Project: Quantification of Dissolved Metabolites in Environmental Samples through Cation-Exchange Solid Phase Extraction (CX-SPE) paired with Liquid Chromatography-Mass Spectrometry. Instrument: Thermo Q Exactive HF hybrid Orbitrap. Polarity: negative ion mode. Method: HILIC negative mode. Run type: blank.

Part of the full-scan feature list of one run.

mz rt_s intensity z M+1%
140.963 166 1.1e5 - -
61.027 167 6.7e4 - -
141.000 167 1.5e5 - -
134.972 167 3.7e4 - -
212.018 168 7.8e4 - -
210.113 168 3.9e4 - -
313.931 168 3.7e4 - -
140.965 169 2.4e5 - -
378.146 169 6.6e4 - -
122.962 169 4.5e4 - -
228.205 170 4.7e4 - -
528.003 170 4.3e4 - -
527.984 170 4.3e4 - -
107.933 170 4.1e4 - -
122.024 171 1.3e5 - -
81.952 171 9.3e4 - -
227.170 171 6.6e4 - -
132.928 171 5.8e4 - -
338.992 171 5.5e4 - -
302.922 171 5.3e4 - -
138.859 171 3.9e4 - -
212.835 172 2.6e5 - -
171.831 172 2.6e5 - -
130.930 172 1.5e5 - -
61.017 172 1.1e5 - -
426.839 172 9.7e4 - -
265.148 172 9.1e4 - -
207.865 172 8.9e4 - -
201.023 172 7.5e4 - -
173.828 172 7.5e4 - -
560.876 172 7.2e4 - -
224.944 172 6.7e4 - -
129.030 172 5.1e4 - -
139.996 172 4.6e4 - -
214.833 173 2.4e5 - -
101.060 173 1.5e5 - -
272.019 173 1.5e5 - -
346.872 173 1.4e5 - -
61.115 173 1.4e5 - -
216.830 173 1.0e5 - -
